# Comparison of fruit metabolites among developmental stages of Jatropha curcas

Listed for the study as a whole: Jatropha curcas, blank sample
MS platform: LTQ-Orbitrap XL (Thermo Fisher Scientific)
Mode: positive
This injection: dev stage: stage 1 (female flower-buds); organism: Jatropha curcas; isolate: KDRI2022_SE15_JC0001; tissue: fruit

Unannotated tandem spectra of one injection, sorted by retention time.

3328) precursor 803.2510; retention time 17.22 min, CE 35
(461.004 4), (527.120 5), (545.207 8), (563.064 45), (581.129 100), (598.030 4), (598.824 63)

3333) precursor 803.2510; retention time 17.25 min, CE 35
(545.052 5), (563.063 36), (581.040 100), (582.164 8), (598.846 86)

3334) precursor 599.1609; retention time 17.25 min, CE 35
(545.099 8), (563.153 48), (581.029 100)

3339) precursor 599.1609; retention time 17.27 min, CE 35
(545.041 5), (563.129 48), (581.052 100)

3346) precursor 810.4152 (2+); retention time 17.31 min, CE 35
(666.088 15), (679.858 35), (680.518 25), (722.673 15), (736.577 100), (737.486 8), (787.883 12), (788.528 9), (801.800 31), (802.468 12), (1065.428 10), (1164.523 23), (1165.526 12), (1221.456 9)

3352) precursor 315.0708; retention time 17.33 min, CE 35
(153.042 100), (171.038 10), (297.045 24)

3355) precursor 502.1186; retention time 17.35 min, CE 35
(153.058 5), (171.032 11), (279.175 5), (296.888 21), (314.942 100), (466.959 9), (483.770 8)

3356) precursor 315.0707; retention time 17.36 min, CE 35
(153.049 100), (171.001 12), (278.998 5), (297.024 22)

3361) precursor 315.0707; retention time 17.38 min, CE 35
(153.023 100), (171.072 12), (278.981 4), (297.011 24)

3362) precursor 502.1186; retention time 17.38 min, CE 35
(153.154 5), (171.065 10), (279.090 7), (296.106 6), (296.976 21), (314.959 100), (448.829 4), (466.933 7), (484.012 8), (484.737 42)

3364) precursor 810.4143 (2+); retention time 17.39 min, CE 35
(666.202 14), (680.056 53), (722.604 14), (736.546 100), (737.474 7), (788.025 16), (793.412 7), (801.766 28), (802.480 10), (1065.432 9), (1164.448 20), (1165.500 11), (1221.543 10), (1222.541 7)

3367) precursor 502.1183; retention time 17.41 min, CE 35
(152.998 7), (171.015 13), (278.932 9), (297.063 18), (315.055 100), (467.033 12), (483.537 6), (484.553 61)

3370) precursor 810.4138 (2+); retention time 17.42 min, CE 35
(666.092 25), (679.871 53), (680.497 33), (722.683 21), (736.370 100), (737.023 73), (788.074 27), (793.575 8), (801.781 52), (802.487 17), (1065.478 17), (1164.471 32), (1165.499 22), (1221.510 14)

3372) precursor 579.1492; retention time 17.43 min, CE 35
(247.121 22), (259.089 6), (271.165 13), (275.101 8), (289.027 26), (291.036 61), (301.053 17), (303.118 7), (409.105 62), (410.137 11), (411.228 8), (427.005 100), (428.050 13), (560.991 6)

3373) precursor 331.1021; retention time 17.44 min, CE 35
(211.060 33), (235.056 33), (264.990 12), (277.044 32), (295.041 22), (313.010 100)

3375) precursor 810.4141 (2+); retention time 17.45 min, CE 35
(665.870 9), (679.785 28), (680.407 20), (681.079 7), (722.617 14), (736.564 100), (737.507 18), (787.813 7), (788.582 10), (802.050 11), (1065.448 8), (1164.430 18), (1165.476 12), (1221.440 8)

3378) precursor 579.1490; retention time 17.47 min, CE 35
(247.089 23), (259.145 6), (271.068 11), (275.104 6), (289.059 26), (290.990 55), (301.071 17), (303.149 7), (409.070 64), (410.073 13), (411.139 9), (426.988 100), (428.015 13), (435.052 4)

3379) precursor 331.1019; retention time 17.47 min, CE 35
(211.070 32), (235.079 35), (265.003 13), (277.021 32), (295.006 22), (313.021 100)

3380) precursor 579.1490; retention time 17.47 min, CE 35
(247.060 23), (259.076 7), (271.168 11), (275.156 7), (288.970 30), (291.044 66), (292.181 10), (301.037 17), (303.131 8), (409.071 53), (410.131 14), (411.111 15), (426.985 100), (428.035 20)

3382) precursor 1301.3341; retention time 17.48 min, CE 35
(615.072 81), (823.217 36), (843.249 51), (845.035 37), (858.630 40), (866.922 48), (948.396 37), (960.052 89), (968.129 58), (978.877 42), (1003.345 100), (1042.059 71), (1130.831 50), (1282.596 37)

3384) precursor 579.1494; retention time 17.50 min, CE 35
(247.087 23), (259.035 8), (271.134 12), (275.036 9), (289.012 28), (291.062 66), (301.046 19), (303.114 8), (409.069 67), (410.182 12), (411.129 13), (426.976 100), (428.029 11), (439.013 6)

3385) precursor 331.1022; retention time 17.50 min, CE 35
(211.082 32), (235.087 33), (265.010 12), (277.060 31), (295.032 21), (313.010 100)

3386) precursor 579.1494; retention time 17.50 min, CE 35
(247.091 24), (259.130 6), (271.086 9), (275.071 8), (289.041 33), (291.010 69), (292.171 10), (301.076 14), (303.160 9), (409.082 54), (410.096 15), (411.065 13), (426.969 100), (427.986 19)

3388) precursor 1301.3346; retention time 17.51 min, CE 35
(535.025 47), (559.212 100), (569.167 42), (578.916 75), (615.859 57), (701.324 43), (723.094 52), (725.252 64), (814.927 45), (845.107 36), (869.093 44), (957.192 31), (967.079 51), (1131.180 100)

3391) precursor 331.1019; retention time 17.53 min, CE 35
(211.105 33), (235.035 34), (264.976 12), (277.036 32), (295.005 22), (309.239 6), (312.992 100)

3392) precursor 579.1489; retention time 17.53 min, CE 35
(247.054 24), (271.093 10), (275.050 7), (289.022 31), (291.115 58), (292.107 7), (301.048 17), (303.138 7), (409.044 53), (410.117 15), (411.204 13), (426.947 100), (428.040 21), (561.031 6)

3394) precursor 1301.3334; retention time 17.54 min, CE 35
(409.094 78), (573.007 56), (688.964 56), (697.185 40), (848.768 41), (983.829 99), (1023.254 66), (1094.960 49), (1096.216 100), (1129.868 43), (1155.034 55), (1175.085 56), (1196.815 40), (1229.038 55)

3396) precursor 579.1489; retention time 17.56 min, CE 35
(247.120 23), (259.056 6), (271.048 11), (275.087 9), (288.993 26), (291.122 56), (301.024 18), (303.150 8), (409.051 62), (410.116 10), (411.196 13), (426.932 100), (428.030 14), (439.046 5)

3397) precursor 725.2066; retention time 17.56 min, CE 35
(271.101 28), (289.076 79), (375.181 23), (409.151 13), (411.085 10), (417.043 23), (427.119 18), (434.366 9), (435.047 100), (437.060 14), (555.148 25), (573.041 18), (578.916 86), (706.976 10)

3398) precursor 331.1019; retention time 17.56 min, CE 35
(211.072 34), (235.099 34), (264.991 13), (277.037 29), (295.041 23), (309.192 5), (313.049 100), (314.098 5)

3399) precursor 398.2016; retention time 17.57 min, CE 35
(145.077 9), (162.921 35), (180.805 11), (183.055 11), (200.973 27), (213.109 8), (218.982 62), (230.989 23), (248.920 25), (259.024 13), (276.926 8), (294.991 100), (312.771 17), (380.744 15)

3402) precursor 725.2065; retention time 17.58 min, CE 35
(271.030 31), (285.116 10), (289.100 84), (357.192 10), (375.182 23), (409.025 15), (417.169 26), (427.063 23), (435.036 100), (436.968 19), (555.066 28), (573.052 22), (578.957 96), (706.863 12)

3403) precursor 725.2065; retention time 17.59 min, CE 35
(271.156 21), (289.039 72), (290.109 9), (313.134 8), (375.110 20), (417.073 23), (427.014 16), (434.991 100), (436.061 17), (437.033 15), (554.969 20), (572.998 15), (579.001 62), (579.984 15)

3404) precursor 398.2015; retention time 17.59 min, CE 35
(145.033 7), (163.009 29), (183.135 11), (201.161 20), (213.116 8), (218.959 59), (230.953 23), (248.927 25), (259.085 13), (266.011 7), (276.926 5), (294.833 100), (312.897 14), (380.961 11)

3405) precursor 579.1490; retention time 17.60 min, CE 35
(247.082 24), (259.090 6), (271.180 12), (275.106 8), (289.117 28), (291.054 59), (301.058 20), (303.135 9), (409.106 65), (410.122 8), (411.092 12), (426.972 100), (427.980 13), (562.174 7)

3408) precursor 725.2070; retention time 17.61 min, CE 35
(271.143 23), (289.057 76), (313.107 10), (375.202 21), (409.048 12), (411.203 15), (417.042 26), (426.967 21), (434.942 100), (436.972 16), (555.013 28), (573.188 15), (578.981 91), (707.009 12)

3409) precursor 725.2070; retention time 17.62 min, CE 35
(271.188 20), (289.004 76), (375.086 20), (411.180 9), (417.103 22), (426.951 19), (434.944 100), (436.012 17), (437.042 18), (555.027 22), (572.925 16), (578.937 69), (579.944 12), (706.866 11)

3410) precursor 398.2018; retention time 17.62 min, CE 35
(144.952 7), (162.982 30), (183.053 12), (201.001 25), (213.062 8), (219.014 64), (231.031 18), (249.018 23), (258.956 16), (276.830 8), (294.835 100), (312.793 12), (374.962 8), (380.943 10)

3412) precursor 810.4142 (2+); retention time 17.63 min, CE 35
(666.286 11), (679.783 28), (680.474 27), (722.379 6), (723.109 8), (736.664 100), (788.137 15), (793.790 6), (801.976 35), (1065.428 9), (1164.407 19), (1165.500 12), (1221.417 7), (1222.503 5)

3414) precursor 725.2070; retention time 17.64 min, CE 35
(271.133 24), (285.107 9), (289.104 92), (375.166 23), (399.101 9), (409.170 12), (411.108 12), (417.141 19), (427.108 25), (435.039 100), (436.990 17), (555.047 27), (572.977 20), (578.974 100)

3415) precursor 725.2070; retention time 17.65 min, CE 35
(271.054 27), (289.079 84), (375.120 22), (417.113 24), (426.989 24), (434.477 13), (435.099 100), (436.054 16), (436.973 15), (555.013 28), (573.019 19), (579.027 71), (580.043 20), (706.962 12)

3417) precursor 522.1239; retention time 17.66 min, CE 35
(208.039 21), (333.992 20), (351.926 100), (504.129 5)

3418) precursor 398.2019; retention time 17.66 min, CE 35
(144.968 8), (162.971 31), (183.126 11), (195.045 8), (201.009 21), (213.135 8), (219.019 66), (231.106 13), (248.952 36), (258.990 19), (276.993 9), (294.846 100), (312.760 9), (380.932 12)

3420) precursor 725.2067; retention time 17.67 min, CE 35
(271.097 25), (289.065 76), (375.076 21), (409.000 11), (411.234 10), (417.093 23), (426.981 24), (434.932 100), (437.042 15), (555.004 29), (573.013 16), (578.472 13), (579.145 71), (707.001 10)

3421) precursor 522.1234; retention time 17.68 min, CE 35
(208.050 22), (333.978 21), (352.007 100), (504.157 6)

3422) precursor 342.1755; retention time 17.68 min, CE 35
(117.089 13), (162.920 100), (323.162 12)

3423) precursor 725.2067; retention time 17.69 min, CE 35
(271.076 23), (289.041 68), (375.129 21), (411.165 9), (417.068 20), (427.001 17), (435.009 100), (436.168 14), (437.029 16), (555.011 19), (573.124 14), (579.008 67), (579.997 18), (706.853 9)

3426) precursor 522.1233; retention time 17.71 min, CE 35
(208.038 21), (333.966 20), (352.009 100), (504.230 4)

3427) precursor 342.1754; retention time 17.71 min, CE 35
(117.140 13), (162.991 100), (323.271 26)

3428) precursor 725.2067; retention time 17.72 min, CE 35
(271.075 26), (285.108 10), (289.044 76), (375.186 23), (409.151 12), (411.051 10), (417.066 24), (427.085 21), (434.990 100), (437.070 18), (555.036 24), (572.957 21), (578.962 87), (706.918 10)

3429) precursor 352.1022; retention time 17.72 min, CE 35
(162.089 5), (190.052 14), (208.027 100), (280.058 10), (315.915 8), (333.974 54)

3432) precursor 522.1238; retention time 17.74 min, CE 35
(208.071 23), (333.930 22), (351.947 100), (504.104 4)

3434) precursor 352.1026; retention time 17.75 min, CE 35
(162.134 5), (190.074 15), (208.075 100), (280.017 10), (316.092 6), (333.963 54)

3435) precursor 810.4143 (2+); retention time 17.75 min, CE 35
(666.070 13), (679.815 28), (680.513 33), (723.112 9), (736.639 100), (737.590 15), (787.779 9), (788.613 11), (793.584 8), (802.050 12), (1065.459 8), (1164.472 19), (1165.454 12), (1221.486 9)

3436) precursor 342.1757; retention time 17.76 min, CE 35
(117.014 13), (118.132 6), (162.908 100), (273.949 7), (297.017 4), (322.710 7), (333.179 4)

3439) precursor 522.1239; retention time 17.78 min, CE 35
(208.058 22), (333.963 23), (351.997 100), (504.087 6)

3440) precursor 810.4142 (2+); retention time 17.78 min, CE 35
(665.814 7), (666.488 8), (679.928 34), (680.703 22), (722.539 11), (727.940 6), (736.559 100), (737.513 20), (788.063 15), (801.768 14), (1065.376 8), (1164.480 18), (1165.464 11), (1221.498 8)

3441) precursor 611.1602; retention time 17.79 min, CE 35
(397.211 64), (398.280 16), (431.077 12), (448.221 59), (449.220 19), (491.062 17), (515.089 12), (545.042 43), (546.085 11), (557.098 9), (575.054 17), (577.258 14), (593.071 100), (594.152 24)

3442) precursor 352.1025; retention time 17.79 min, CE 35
(162.118 7), (190.034 21), (208.037 100), (262.132 5), (280.038 15), (311.259 4), (316.008 9), (334.064 74)

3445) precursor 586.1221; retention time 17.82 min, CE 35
(406.980 6), (424.069 100), (425.115 5)

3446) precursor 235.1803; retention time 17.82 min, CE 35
(86.017 100), (166.053 9)

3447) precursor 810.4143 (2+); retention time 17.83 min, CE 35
(666.179 25), (680.119 85), (680.970 17), (722.366 12), (723.170 15), (736.409 81), (737.046 100), (788.155 26), (801.816 57), (802.498 32), (1065.476 13), (1164.492 30), (1165.458 23), (1221.493 12)

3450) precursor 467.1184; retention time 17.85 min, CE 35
(305.072 100), (449.079 12)

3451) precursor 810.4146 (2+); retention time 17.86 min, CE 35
(666.548 9), (679.839 26), (680.494 29), (722.377 6), (723.246 10), (736.602 100), (737.434 18), (787.845 10), (788.538 9), (801.824 28), (1065.438 8), (1164.509 19), (1165.467 11), (1221.497 7)

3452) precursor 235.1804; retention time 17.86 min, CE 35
(86.052 100), (87.076 41), (151.072 8), (166.087 69)

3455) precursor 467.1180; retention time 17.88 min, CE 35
(153.050 4), (305.062 100), (449.083 13)

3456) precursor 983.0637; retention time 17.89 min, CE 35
(303.090 13), (337.034 30), (339.084 13), (410.906 11), (438.968 17), (441.068 11), (459.014 13), (463.039 27), (476.995 43), (484.985 27), (503.039 100), (504.027 17), (628.945 18), (964.828 35)

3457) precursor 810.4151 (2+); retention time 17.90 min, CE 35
(666.559 17), (680.122 78), (680.919 13), (722.725 20), (736.353 55), (737.066 100), (788.186 18), (801.835 52), (802.551 38), (1065.452 10), (1164.466 25), (1165.512 22), (1221.570 11), (1222.569 9)

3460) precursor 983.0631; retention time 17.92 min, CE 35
(303.048 16), (337.036 30), (339.095 15), (410.950 13), (439.024 19), (458.955 15), (463.030 30), (466.989 11), (477.013 51), (485.002 29), (502.992 100), (503.990 16), (628.985 15), (964.872 35)

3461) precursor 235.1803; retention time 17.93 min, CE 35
(86.020 100), (87.069 6), (166.029 9)

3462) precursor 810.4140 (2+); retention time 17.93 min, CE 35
(666.189 16), (679.845 24), (680.526 45), (722.741 14), (736.717 100), (737.495 27), (788.215 14), (801.889 34), (802.513 29), (1065.416 9), (1164.487 18), (1165.430 17), (1221.417 7), (1222.514 9)

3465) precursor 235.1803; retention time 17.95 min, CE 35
(86.069 100), (166.063 8)

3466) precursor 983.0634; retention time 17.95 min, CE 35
(303.051 16), (337.037 30), (339.053 12), (411.041 12), (439.043 16), (459.122 17), (463.015 29), (476.972 44), (485.007 29), (503.040 100), (504.081 13), (628.983 20), (964.875 33), (965.951 12)

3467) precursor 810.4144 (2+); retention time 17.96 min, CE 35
(666.187 23), (679.862 36), (680.470 46), (722.376 10), (723.136 13), (736.326 51), (737.003 100), (788.208 16), (801.855 47), (802.518 41), (1066.382 9), (1164.453 25), (1165.479 22), (1221.503 10)

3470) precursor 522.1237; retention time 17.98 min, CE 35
(162.103 6), (189.979 6), (208.063 31), (316.106 4), (333.985 100), (351.388 10), (352.057 57), (503.948 14)

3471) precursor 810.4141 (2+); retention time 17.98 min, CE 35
(665.843 11), (666.614 12), (680.188 91), (722.613 18), (736.367 100), (737.109 91), (788.254 26), (793.166 9), (801.792 16), (1065.442 13), (1164.465 30), (1165.507 19), (1221.603 12), (1222.511 8)

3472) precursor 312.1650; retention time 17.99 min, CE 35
(151.036 6), (162.975 6), (294.165 17), (294.880 100)

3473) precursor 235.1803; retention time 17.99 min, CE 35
(86.063 100), (87.121 47), (151.009 9), (166.101 77)

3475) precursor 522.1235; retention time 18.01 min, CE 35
(162.045 5), (190.110 6), (208.116 30), (315.961 5), (333.938 100), (351.355 9), (352.017 53), (503.993 14)

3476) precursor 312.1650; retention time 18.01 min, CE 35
(150.991 5), (162.936 8), (266.190 6), (284.086 4), (294.324 47), (294.981 100)

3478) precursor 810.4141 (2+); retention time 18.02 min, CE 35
(666.064 24), (680.076 80), (681.055 15), (722.406 13), (723.245 12), (736.363 100), (737.067 91), (788.067 26), (801.739 20), (1065.455 15), (1164.432 29), (1165.556 21), (1221.487 16), (1222.658 11)

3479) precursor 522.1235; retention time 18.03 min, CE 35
(208.046 70), (209.098 24), (303.163 31), (333.952 60), (335.054 87), (337.026 38), (351.730 38), (352.980 36), (375.125 20), (375.960 35), (438.227 20), (487.037 22), (504.128 38), (505.139 100)

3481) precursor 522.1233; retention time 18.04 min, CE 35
(162.124 5), (189.988 5), (208.023 30), (315.987 4), (333.906 100), (351.914 64), (503.922 14)

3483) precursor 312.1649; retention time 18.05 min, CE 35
(151.036 4), (162.984 6), (165.033 6), (266.171 12), (284.062 5), (293.280 5), (294.109 10), (294.813 100)

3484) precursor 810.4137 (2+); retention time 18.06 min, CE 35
(666.106 13), (680.093 50), (680.918 8), (722.622 12), (736.576 100), (737.577 16), (787.856 8), (788.587 8), (793.425 7), (801.876 14), (1065.408 9), (1164.469 21), (1165.475 10), (1221.551 7)

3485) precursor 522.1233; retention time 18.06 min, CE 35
(208.095 32), (209.069 23), (334.104 84), (335.049 85), (336.922 33), (337.971 33), (351.925 36), (353.031 32), (357.899 13), (376.230 13), (478.137 16), (504.244 22), (505.072 100), (513.984 20)

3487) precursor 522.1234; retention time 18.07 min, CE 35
(162.115 6), (189.994 6), (208.037 31), (316.124 5), (333.946 100), (351.922 64), (504.036 13)

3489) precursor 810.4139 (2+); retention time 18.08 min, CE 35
(665.912 7), (666.540 7), (680.098 56), (681.103 9), (722.603 15), (736.555 100), (737.508 21), (788.102 16), (793.605 7), (801.841 14), (1065.363 8), (1164.516 19), (1165.554 11), (1221.501 8)

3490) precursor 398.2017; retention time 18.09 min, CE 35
(153.137 5), (163.004 7), (165.162 9), (183.058 15), (201.150 17), (219.027 100), (248.988 21), (258.215 6), (258.895 19), (265.965 5), (294.241 12), (294.948 79), (312.883 5), (380.701 13)

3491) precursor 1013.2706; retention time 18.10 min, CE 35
(409.321 47), (417.199 35), (435.083 55), (450.875 30), (577.009 64), (578.933 100), (705.226 43), (717.007 65), (725.047 57), (843.203 35), (861.036 61), (867.056 63), (868.957 29), (994.976 44)

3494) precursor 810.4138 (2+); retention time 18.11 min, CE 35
(666.554 15), (680.086 74), (680.903 12), (722.643 19), (736.286 86), (737.102 100), (788.105 22), (793.667 11), (801.811 19), (1065.397 13), (1164.488 30), (1165.493 21), (1221.478 13), (1222.498 8)
